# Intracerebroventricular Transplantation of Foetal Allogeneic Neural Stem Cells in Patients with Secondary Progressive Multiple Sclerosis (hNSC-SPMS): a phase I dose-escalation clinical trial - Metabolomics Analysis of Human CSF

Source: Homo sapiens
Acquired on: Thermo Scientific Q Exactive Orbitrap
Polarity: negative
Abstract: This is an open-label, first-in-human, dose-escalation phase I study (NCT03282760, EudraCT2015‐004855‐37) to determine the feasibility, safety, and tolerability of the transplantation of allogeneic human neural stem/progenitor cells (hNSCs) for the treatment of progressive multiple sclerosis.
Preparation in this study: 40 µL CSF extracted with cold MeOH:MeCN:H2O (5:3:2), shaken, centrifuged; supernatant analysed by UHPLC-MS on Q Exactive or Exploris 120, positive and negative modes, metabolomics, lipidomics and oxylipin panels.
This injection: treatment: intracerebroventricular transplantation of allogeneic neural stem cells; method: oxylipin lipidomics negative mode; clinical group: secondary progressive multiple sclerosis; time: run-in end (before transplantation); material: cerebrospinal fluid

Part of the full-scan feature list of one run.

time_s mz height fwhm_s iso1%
41 526.637 2.9e5 5 -
41 582.557 2.8e5 4 -
41 110.925 2.7e5 5 -
41 732.560 2.4e5 4 -
41 464.642 2.4e5 4 -
41 672.604 2.4e5 7 -
41 592.587 1.8e5 3 -
41 742.452 1.7e5 5 -
41 672.681 1.6e5 6 -
41 334.748 1.6e5 2 -
41 582.600 1.4e5 3 -
41 596.559 1.4e5 2 -
41 732.471 3.2e5 5 -
41 616.643 3.1e5 5 -
41 186.941 3.0e5 4 -
41 766.441 3.0e5 4 -
41 304.765 2.8e5 4 -
41 672.515 2.6e5 4 -
41 195.050 2.5e5 11 -
41 215.361 2.4e5 4 -
41 690.485 2.3e5 4 -
41 246.806 2.2e5 5 -
41 112.922 2.1e5 5 -
41 686.493 2.1e5 4 -
41 296.801 2.0e5 7 -
41 423.074 1.9e5 8 -
41 306.762 1.9e5 4 -
41 575.107 1.9e5 6 -
41 712.500 1.8e5 3 -
41 400.738 1.8e5 6 -
41 244.809 1.7e5 3 -
41 185.981 1.7e5 4 -
41 410.857 1.7e5 5 -
41 392.707 1.7e5 4 -
41 466.682 1.6e5 5 -
41 412.718 1.6e5 5 -
41 599.555 1.5e5 3 -
41 597.580 1.4e5 3 -
41 222.999 1.3e5 6 -
41 524.640 1.3e5 4 -
42 612.649 3.3e5 6 -
42 237.002 3.3e5 3 -
42 185.993 3.3e5 5 -
42 144.966 3.1e5 3 -
42 638.518 2.9e5 4 -
42 448.802 2.9e5 4 -
42 764.444 2.9e5 4 -
42 594.585 2.8e5 6 -
42 628.537 2.3e5 4 -
42 656.515 2.3e5 4 -
42 144.954 2.2e5 5 -
42 692.528 2.0e5 5 -
42 670.608 2.0e5 4 -
42 657.514 1.9e5 4 -
42 630.533 1.9e5 4 -
42 593.565 1.9e5 4 -
42 410.721 1.6e5 6 -
42 754.436 1.3e5 2 -
42 501.634 1.3e5 5 -
42 767.438 2.9e5 4 -
42 624.675 2.5e5 7 -
42 194.972 2.5e5 6 -
42 187.037 2.1e5 6 -
42 593.586 2.1e5 4 -
42 219.033 2.1e5 6 -
42 247.031 2.1e5 6 -
42 248.978 2.1e5 4 -
42 730.564 1.9e5 6 -
42 398.695 1.8e5 4 -
42 730.639 1.7e5 6 -
42 350.901 1.5e5 4 -
42 698.475 1.5e5 2 -
42 279.039 3.1e5 8 -
42 566.716 2.9e5 7 -
42 508.757 2.7e5 7 -
42 500.726 2.6e5 5 -
42 436.776 2.5e5 5 -
42 494.735 2.2e5 6 -
42 674.601 2.1e5 6 -
42 224.979 2.1e5 3 -
42 194.985 2.0e5 6 -
42 446.805 2.0e5 6 -
42 706.485 2.0e5 5 -
42 272.992 2.0e5 8 -
42 115.039 1.9e5 8 -
42 552.693 1.7e5 5 -
42 283.104 1.6e5 2 -
42 675.511 1.6e5 5 -
42 648.129 1.3e5 6 -
42 136.050 1.2e5 4 -
43 376.896 3.1e5 8 -
43 142.998 2.8e5 3 -
43 219.045 2.6e5 7 -
43 257.076 2.0e5 2 -
43 622.678 1.9e5 8 -
43 151.025 1.9e5 7 -
43 568.713 1.7e5 2 -
43 596.623 1.7e5 2 -
43 450.799 1.6e5 3 -
43 162.995 1.5e5 5 -
